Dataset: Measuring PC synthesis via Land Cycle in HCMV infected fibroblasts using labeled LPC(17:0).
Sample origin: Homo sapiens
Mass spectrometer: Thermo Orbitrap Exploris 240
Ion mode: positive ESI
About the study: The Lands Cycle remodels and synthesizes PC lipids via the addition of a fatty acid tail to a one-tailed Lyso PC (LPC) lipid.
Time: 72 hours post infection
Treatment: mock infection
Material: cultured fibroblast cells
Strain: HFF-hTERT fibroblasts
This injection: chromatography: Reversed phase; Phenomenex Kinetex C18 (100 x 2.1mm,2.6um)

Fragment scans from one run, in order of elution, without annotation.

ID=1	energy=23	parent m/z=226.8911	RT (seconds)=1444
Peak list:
176.9371|93.7
150.9581|100.0
124.8810|91.3

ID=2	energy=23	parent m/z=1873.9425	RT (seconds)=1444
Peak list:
1166.7153|86.2
763.8151|100.0
649.3002|96.5
325.4983|85.7
225.4849|89.2
214.5479|84.8
211.4998|84.5
180.1948|94.4
159.4599|79.3

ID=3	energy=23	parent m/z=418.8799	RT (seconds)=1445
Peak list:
415.6855|73.2
399.1076|68.4
387.7791|71.9
350.8933|100.0
333.0227|74.0
329.3370|75.0
275.1403|65.4
264.0001|66.4
238.9835|70.3
162.1949|68.2
137.0449|61.8
125.8762|68.7
115.9753|66.6
68.8905|81.6

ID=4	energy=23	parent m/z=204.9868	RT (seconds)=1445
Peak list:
204.9870|100.0
202.0888|25.6
115.8412|13.2
51.0064|11.5

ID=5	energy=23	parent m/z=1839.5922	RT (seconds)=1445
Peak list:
1747.7927|73.4
1284.2092|100.0
639.3041|65.9
622.2539|70.5
578.4914|74.9
497.7302|68.6
492.9326|60.1
304.1737|63.3
209.5655|57.7
209.4699|75.7
192.2740|58.0
178.2226|65.7
172.8056|63.6

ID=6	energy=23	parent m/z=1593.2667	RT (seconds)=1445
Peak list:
851.7050|80.6
703.9540|100.0
507.6616|84.1
422.6932|71.4
179.3782|68.7
175.3717|75.4
160.3476|78.7

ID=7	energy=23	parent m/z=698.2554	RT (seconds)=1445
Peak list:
620.1421|47.6
614.9769|46.2
369.1216|100.0
295.1022|93.7
293.7248|45.9
244.3009|49.7
239.0952|70.9
202.0657|68.7
152.0780|48.9
139.9907|48.1
88.9787|52.8
80.9478|48.0

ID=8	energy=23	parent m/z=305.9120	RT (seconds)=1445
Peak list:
202.0659|100.0
183.8415|66.3
139.9298|64.7
134.0918|79.7
128.9578|72.2
124.1405|66.7
77.0601|69.3

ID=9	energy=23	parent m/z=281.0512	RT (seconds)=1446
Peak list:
281.0513|100.0
202.0890|70.4
193.1297|35.2
130.1133|36.5

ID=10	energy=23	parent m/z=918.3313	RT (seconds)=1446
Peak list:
859.2341|56.5
493.9924|61.4
202.0889|100.0
167.8572|70.2

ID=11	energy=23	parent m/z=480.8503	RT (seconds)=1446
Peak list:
426.2532|94.1
333.3488|78.6
309.2917|100.0
79.9566|88.0

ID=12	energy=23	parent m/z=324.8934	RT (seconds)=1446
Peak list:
278.2027|81.7
256.9067|100.0
229.1985|88.0
222.1441|75.7
98.0491|89.7
88.0692|75.9
54.0600|83.7

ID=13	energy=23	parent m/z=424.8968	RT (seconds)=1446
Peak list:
419.1537|80.3
356.8475|93.6
323.7110|76.0
306.8617|100.0
285.7404|73.0
280.3151|73.8
183.1835|76.5
150.9200|76.5
121.0905|77.7
81.0282|68.9

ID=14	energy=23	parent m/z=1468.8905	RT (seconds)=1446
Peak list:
853.6237|100.0
462.8396|68.1
228.8388|61.2

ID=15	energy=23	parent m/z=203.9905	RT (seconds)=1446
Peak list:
203.9902|100.0
181.9349|14.3
161.1650|15.8
153.1204|15.2
93.8839|13.5
65.0192|14.1
45.9920|12.4

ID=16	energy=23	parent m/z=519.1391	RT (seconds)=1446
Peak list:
478.4683|100.0
105.6487|78.7
102.1712|80.9
76.7539|80.4
63.1001|93.8
58.8140|88.4

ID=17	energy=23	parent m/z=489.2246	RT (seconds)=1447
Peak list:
489.2241|100.0
484.5168|8.5
311.0558|7.1
240.0279|7.2
99.0614|7.1
98.0761|5.7
86.0639|6.9
71.8846|6.4

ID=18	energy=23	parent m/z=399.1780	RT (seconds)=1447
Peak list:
399.1776|100.0
216.0593|2.5
189.0750|2.8
163.1054|2.1
163.0866|2.0
145.9042|2.1
115.0373|2.3
95.9306|2.3
88.9780|2.4
73.0835|2.0
60.0515|2.0
59.0438|2.1

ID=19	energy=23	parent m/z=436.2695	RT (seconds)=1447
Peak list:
411.0478|88.8
351.1928|82.1
327.7561|76.8
259.0769|86.4
98.0096|100.0
86.0619|76.6

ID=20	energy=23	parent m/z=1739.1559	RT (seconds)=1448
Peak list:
645.4457|58.5
606.0203|57.3
466.2151|70.0
434.3989|62.1
358.1053|61.0
269.6063|58.4
213.4977|63.4
202.0889|100.0
150.2025|64.8

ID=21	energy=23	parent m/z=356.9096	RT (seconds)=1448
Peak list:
239.3768|89.1
237.1952|85.7
218.7331|87.0
218.4825|85.6
163.8158|88.1
158.2818|75.6
153.3513|96.9
148.3050|93.1
113.6789|82.5
76.4769|100.0
73.1522|87.9
68.1281|92.1
62.1865|86.3

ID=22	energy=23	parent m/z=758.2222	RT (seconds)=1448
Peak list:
503.1068|48.6
429.0882|51.5
415.0363|45.4
359.0282|25.2
355.0704|41.9
341.0208|6.6
299.0617|100.0
295.1048|8.2
281.0513|27.1
239.0952|15.8
225.0437|7.6
221.0844|12.2
167.0555|8.6
149.0451|7.5

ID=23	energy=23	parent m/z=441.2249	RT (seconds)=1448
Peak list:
441.2249|100.0
421.5171|4.4
363.1327|4.9
202.0657|10.1
116.9541|4.3
50.9641|4.4

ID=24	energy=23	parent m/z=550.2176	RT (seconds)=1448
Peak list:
462.0292|84.7
410.0711|100.0
387.9678|88.0
320.3881|93.9
301.7043|89.0
125.9576|95.6

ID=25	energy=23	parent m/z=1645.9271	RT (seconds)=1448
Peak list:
1190.2502|94.4
1123.5947|96.8
1105.0780|95.1
895.2568|95.7
586.6910|83.6
406.4097|93.0
347.0027|84.8
314.7910|91.3
211.7162|86.5
151.6332|100.0

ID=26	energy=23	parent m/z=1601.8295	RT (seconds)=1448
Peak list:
1421.2610|62.5
1406.7659|56.2
1296.5275|54.6
1122.6140|73.0
446.3193|75.9
423.7273|55.4
281.1921|69.9
233.7188|60.9
202.0889|100.0

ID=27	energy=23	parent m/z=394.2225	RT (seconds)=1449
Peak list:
322.1460|60.1
246.2205|59.2
202.0657|100.0
117.9384|52.6
114.9300|54.8
104.0350|59.5

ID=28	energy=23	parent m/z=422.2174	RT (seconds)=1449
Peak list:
401.4258|98.2
286.7927|90.6
228.0715|100.0
61.9522|90.9

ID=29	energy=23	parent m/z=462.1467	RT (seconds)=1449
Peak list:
222.1573|88.2
179.5471|79.6
142.7610|95.5
129.7315|100.0
110.3258|87.5
93.1843|98.2
76.2821|95.0
65.5321|79.7
56.2220|94.2
56.1757|97.3

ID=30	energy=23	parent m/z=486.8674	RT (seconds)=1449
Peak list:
389.5324|90.5
221.0544|82.4
157.1260|87.6
154.6073|94.9
140.2876|85.0
101.2322|83.9
101.0532|96.8
99.4332|100.0
95.7469|85.3
78.3742|87.3
63.4951|83.3

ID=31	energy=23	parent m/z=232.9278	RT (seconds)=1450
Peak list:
232.9282|100.0
226.1894|72.7
62.9944|76.1

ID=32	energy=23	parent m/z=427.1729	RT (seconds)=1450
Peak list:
427.1726|100.0
216.2033|17.9
206.0360|16.7
177.0998|14.5
173.8386|14.7

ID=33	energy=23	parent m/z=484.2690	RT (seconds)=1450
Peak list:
284.8576|88.8
157.1084|79.9
118.1364|83.3
106.8812|76.1
99.0057|100.0

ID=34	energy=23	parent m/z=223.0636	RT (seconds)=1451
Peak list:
223.0633|100.0
221.0693|19.1
95.0120|15.6

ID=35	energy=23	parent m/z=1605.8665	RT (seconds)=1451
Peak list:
1108.7096|89.5
1019.5859|98.3
952.5829|92.2
875.2993|93.4
704.3069|94.9
549.6562|79.9
539.0681|83.3
492.5258|83.2
470.0370|83.8
458.3601|84.6
435.7129|91.9
269.5942|94.9
224.0420|81.0
216.1450|100.0

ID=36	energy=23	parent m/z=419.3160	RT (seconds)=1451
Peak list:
394.2039|94.0
294.2869|100.0
65.9675|93.2
64.8968|84.7

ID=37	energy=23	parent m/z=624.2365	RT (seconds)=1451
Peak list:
619.9689|65.0
513.5651|55.6
452.0631|62.0
355.8162|66.3
202.0655|100.0
81.9660|59.2

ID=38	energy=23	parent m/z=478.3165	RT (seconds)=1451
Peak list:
343.3464|88.1
330.1584|100.0
107.0505|76.9
104.9302|86.6
104.0963|80.0
96.0186|79.5
59.9247|95.1

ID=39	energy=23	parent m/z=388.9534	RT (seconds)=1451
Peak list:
320.2597|84.1
247.3196|86.6
198.7917|93.7
196.5914|93.1
151.4135|81.5
136.8992|88.6
134.4053|100.0
110.7622|93.3
77.4260|96.0
72.8432|98.2
71.4236|84.2
69.3680|89.2
66.7269|81.5
55.8285|83.8

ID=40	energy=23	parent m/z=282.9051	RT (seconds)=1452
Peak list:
232.9281|100.0
186.1341|86.6
147.9985|90.7
144.8951|82.0
122.8395|75.5

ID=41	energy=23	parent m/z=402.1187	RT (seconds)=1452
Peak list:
297.7883|97.7
204.5921|83.1
179.3766|84.1
162.7710|87.3
161.7745|78.5
83.2725|82.6
82.3740|100.0
80.7631|80.2
64.9654|89.2

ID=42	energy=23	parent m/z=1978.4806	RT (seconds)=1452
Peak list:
918.0872|61.1
748.9366|60.9
532.2045|53.9
351.4352|57.0
202.0659|100.0
200.6294|65.8
163.9626|61.9

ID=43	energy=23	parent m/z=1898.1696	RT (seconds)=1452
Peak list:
1350.3007|82.9
1265.3429|81.4
1113.8490|90.8
1023.1328|77.1
994.5848|88.9
720.3281|84.1
702.8127|100.0
542.5759|78.6
508.2539|80.6
385.2537|79.8
168.8678|81.5

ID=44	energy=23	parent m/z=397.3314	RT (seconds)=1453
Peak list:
397.3312|100.0
333.3914|33.3
271.7750|34.6
211.9535|34.6
155.8625|33.6
152.1520|38.8
144.9212|33.7
97.0286|34.3

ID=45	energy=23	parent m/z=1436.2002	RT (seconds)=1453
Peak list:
677.3424|85.2
548.6213|93.8
467.8291|100.0
360.2935|97.9
353.4285|86.1
336.9505|86.9
319.8545|80.3
256.0800|90.9
228.8240|86.5

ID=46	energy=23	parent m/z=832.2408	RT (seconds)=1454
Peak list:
790.3905|7.2
772.8511|8.0
429.0909|12.5
415.0365|19.6
359.0286|15.8
355.0702|100.0
301.0694|7.8
299.0616|34.9
281.0518|11.5
262.8045|7.9
239.0958|19.4
221.0844|14.6
202.0887|11.3
126.9792|9.2

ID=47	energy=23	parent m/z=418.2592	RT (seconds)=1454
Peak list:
350.8904|100.0
269.8283|83.8
252.8111|79.2
180.0188|74.2

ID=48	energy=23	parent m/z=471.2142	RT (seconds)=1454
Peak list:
471.2155|100.0
308.1454|23.8
290.2434|21.6
122.0781|18.1
91.0584|20.7

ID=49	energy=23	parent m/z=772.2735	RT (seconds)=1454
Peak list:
628.4341|96.5
525.3477|93.3
345.0601|97.3
331.6146|90.6
291.4592|90.3
136.3349|97.6
101.8056|79.7
98.7089|83.3
93.2887|100.0

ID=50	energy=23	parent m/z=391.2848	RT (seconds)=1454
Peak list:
282.7743|90.5
244.8118|100.0
209.1182|86.4
132.0846|91.6
87.9413|84.7
54.9477|97.4

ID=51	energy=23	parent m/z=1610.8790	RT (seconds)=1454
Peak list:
1432.5583|92.6
940.5702|100.0
479.3497|88.5
415.3350|82.7
222.1676|82.4
210.3047|74.3
190.9899|72.1

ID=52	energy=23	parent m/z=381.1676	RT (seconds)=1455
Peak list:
381.1674|100.0
303.3358|6.0
180.2628|6.0
136.5560|6.4
74.9492|5.2
74.1443|5.5
62.4618|6.1
62.1147|6.0
58.8287|6.7
56.3020|5.7

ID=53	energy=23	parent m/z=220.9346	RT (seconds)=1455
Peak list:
118.4808|25.0
99.7836|23.5
90.9767|100.0
72.4362|24.1
54.6794|22.5

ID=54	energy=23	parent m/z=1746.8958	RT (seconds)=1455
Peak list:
1014.6978|93.8
962.6107|82.6
846.1285|100.0
545.1030|84.5
500.4683|83.3
447.5202|82.2
385.0262|82.7
319.9269|75.3
312.4036|76.8
195.5383|73.3
188.4297|76.9

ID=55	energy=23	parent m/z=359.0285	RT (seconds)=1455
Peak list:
242.6158|49.2
239.4122|56.1
202.0657|100.0
147.9636|56.1
85.6902|55.6
72.4277|54.2
66.5624|61.7
65.1793|56.6
61.3065|53.0
58.0581|47.7

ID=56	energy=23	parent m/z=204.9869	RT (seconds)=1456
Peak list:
204.9869|100.0
139.8724|9.9
122.1344|11.8
88.9782|29.3

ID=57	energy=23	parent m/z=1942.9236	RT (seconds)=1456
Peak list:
1839.1750|100.0
1394.3337|89.5
842.8122|86.2
351.3670|84.1

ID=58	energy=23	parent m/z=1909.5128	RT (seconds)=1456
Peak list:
1578.2451|85.5
585.8245|77.5
479.5291|86.5
283.3001|72.8
272.0143|76.5
230.6800|80.4
213.2419|100.0
180.8187|76.4

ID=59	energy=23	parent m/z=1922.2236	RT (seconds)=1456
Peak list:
1518.7770|86.9
1339.6959|85.2
1338.3982|85.1
1327.2937|76.9
1005.3938|100.0
903.1241|71.2
433.5018|74.3
424.4722|86.4
350.5733|68.4

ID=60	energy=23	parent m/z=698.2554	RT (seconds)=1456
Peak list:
510.4071|19.6
416.4687|22.2
369.1236|40.2
295.1038|30.8
239.0943|26.6
236.1944|18.7
221.0851|24.9
203.0857|100.0

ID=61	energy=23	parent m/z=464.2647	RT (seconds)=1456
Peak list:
400.4076|71.6
300.9009|69.0
279.9661|69.6
269.6974|72.3
164.0664|79.6
148.8666|100.0
94.9246|76.8

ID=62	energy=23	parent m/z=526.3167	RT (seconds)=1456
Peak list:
300.8915|72.9
287.4055|88.0
264.2651|79.3
228.9418|100.0
195.2743|87.2
194.5071|88.8
146.2503|86.0
136.5539|84.0
102.5521|76.0
91.3235|80.5
85.1324|79.1
81.7356|76.1
64.1900|84.2

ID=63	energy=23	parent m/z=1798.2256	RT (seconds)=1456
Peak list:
1765.6444|66.7
1604.4847|69.0
925.7261|66.2
754.7665|61.9
413.7978|51.4
388.2016|55.3
339.5124|54.5
338.6021|54.4
289.7581|57.8
211.3361|54.7
206.9652|48.1
202.0889|100.0
172.5170|53.4

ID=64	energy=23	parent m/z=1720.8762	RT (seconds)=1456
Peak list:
1350.7201|100.0
1156.7560|87.3
994.4509|94.9
556.6777|80.5
433.8388|81.2
327.0017|77.5
279.9637|87.6
227.3438|72.9
223.2824|94.9
214.9189|72.5

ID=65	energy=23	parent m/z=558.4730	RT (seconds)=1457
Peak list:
273.8655|100.0
217.9249|83.5
216.8053|89.1
143.8394|99.6

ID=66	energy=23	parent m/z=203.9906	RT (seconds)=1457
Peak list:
203.9906|100.0
202.0657|23.2
92.0983|12.9
86.0413|12.4

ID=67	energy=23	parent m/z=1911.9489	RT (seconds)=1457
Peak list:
1897.8944|64.1
1804.0819|63.5
573.5040|56.5
404.3440|59.2
386.0944|56.3
303.2052|53.1
291.5662|52.2
211.7705|57.8
205.9328|53.8
202.0657|100.0
179.3841|50.4

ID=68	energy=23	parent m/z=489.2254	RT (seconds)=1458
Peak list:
489.2262|100.0
211.9314|7.9
142.9289|8.6
53.9168|7.2

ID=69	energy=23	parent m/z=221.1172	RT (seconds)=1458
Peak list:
221.1171|100.0
163.7951|5.2
90.9767|29.7
87.9833|5.2
82.0788|5.3

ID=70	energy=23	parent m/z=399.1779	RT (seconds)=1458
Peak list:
399.1777|100.0
238.2633|2.6
206.2188|2.4
183.7906|2.4
150.9721|2.6
108.0914|2.4
102.0458|2.3
87.9225|2.4
85.9543|2.7
75.8823|2.8
50.0144|2.9

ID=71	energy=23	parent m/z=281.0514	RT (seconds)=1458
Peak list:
281.0507|100.0
190.9113|42.5
147.9089|46.9
126.1557|40.4
81.0257|45.1
79.0322|42.7
58.9459|41.4

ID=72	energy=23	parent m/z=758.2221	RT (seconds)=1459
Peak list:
758.2196|6.4
503.1076|52.9
429.0891|52.0
415.0364|42.8
359.0289|33.2
355.0699|39.4
341.0188|6.3
299.0618|100.0
295.1035|11.4
281.0510|32.9
239.0955|16.2
225.0441|9.3
221.0849|11.1
167.0555|9.3

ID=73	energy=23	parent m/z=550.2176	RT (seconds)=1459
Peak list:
485.0846|89.7
352.3938|91.1
289.0659|77.4
229.8672|81.6
228.8603|87.4
144.9439|81.1
104.9047|100.0

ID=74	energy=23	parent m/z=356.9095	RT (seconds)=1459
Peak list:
314.8781|99.6
225.7735|96.8
73.0467|93.9
55.0861|98.6
52.9813|89.9
51.0029|100.0

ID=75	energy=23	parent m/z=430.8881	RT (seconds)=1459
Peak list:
417.3231|40.5
361.0263|100.0
360.0295|39.6
303.8810|33.1
201.0690|40.9
120.1392|34.3
76.0242|37.8
73.0470|33.5
51.0735|37.0

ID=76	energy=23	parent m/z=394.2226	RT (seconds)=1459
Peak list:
203.7995|100.0
144.1626|93.1
89.9853|88.3
86.0551|87.8
61.0795|97.8

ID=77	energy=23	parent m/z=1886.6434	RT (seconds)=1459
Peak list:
681.1797|58.2
548.5654|50.7
478.0547|53.8
302.4668|52.2
228.9304|52.5
213.7153|51.2
209.2073|49.1
202.0657|100.0
161.5845|48.2
154.7147|54.2

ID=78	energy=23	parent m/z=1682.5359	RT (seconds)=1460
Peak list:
1117.2897|88.7
276.0967|92.2
221.4875|91.6
204.7346|78.2
200.9820|92.8
181.2700|100.0
178.5375|84.9
152.6953|92.4
150.5593|83.1

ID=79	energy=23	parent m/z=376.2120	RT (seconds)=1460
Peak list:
363.9306|65.1
202.0655|100.0
183.1474|53.4
181.1830|49.3
151.1322|50.5
133.9105|50.0
96.0981|52.5
53.9427|49.3

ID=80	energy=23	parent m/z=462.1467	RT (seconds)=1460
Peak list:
451.0391|88.5
318.8784|93.5
143.8372|99.2
87.9983|100.0
84.9107|90.7

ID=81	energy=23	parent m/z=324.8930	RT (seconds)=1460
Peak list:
196.0969|83.6
126.0692|75.7
99.0067|70.8
89.8960|83.2
88.9784|100.0
87.8988|72.4
85.0786|70.0

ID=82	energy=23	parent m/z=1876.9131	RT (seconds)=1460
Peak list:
700.8740|97.4
536.4911|93.0
426.1613|100.0
381.3919|86.7
331.1189|95.8
187.9452|82.9
168.5750|97.6
150.0779|83.2

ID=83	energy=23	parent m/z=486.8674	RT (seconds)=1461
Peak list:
455.5037|100.0
354.3642|99.2
326.1554|82.7
296.8932|87.8
205.2285|92.1
202.9251|83.4
149.0356|99.0
58.9230|95.8

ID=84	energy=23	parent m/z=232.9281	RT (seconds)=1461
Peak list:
232.9279|100.0
186.1947|81.3
181.9627|71.3
148.1394|82.6
87.1148|68.3

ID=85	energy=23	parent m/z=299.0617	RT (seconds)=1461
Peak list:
299.0623|100.0
183.0212|56.0
148.9005|53.6
101.9479|53.7
70.0609|47.7

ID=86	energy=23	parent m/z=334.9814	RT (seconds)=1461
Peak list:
205.0238|100.0
133.9762|47.7
93.9306|43.1
91.0552|49.3
52.0832|42.7

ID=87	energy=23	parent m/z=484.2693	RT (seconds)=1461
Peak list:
484.2756|100.0
434.7639|37.9
241.9973|37.0
180.8569|33.6
134.9427|36.7
92.9421|37.5

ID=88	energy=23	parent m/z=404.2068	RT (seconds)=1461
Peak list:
379.0722|72.2
372.6641|78.7
359.3091|78.4
245.0134|71.6
206.9852|74.9
183.8958|100.0
158.9363|72.8
52.0688|66.6

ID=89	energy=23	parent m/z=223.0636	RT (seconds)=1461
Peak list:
223.0636|100.0
74.9902|16.1
66.9532|14.1

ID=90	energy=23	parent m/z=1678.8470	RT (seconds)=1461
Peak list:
1399.3462|93.7
969.5401|88.5
842.2625|86.8
534.7194|86.6
477.8792|80.8
477.7263|79.8
357.6994|90.0
237.3675|100.0
205.4914|77.1

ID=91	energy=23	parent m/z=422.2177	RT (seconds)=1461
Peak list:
328.7843|98.3
286.1960|94.4
185.9034|99.1
119.9877|88.8
116.8715|100.0
76.9080|80.9
74.8792|85.7
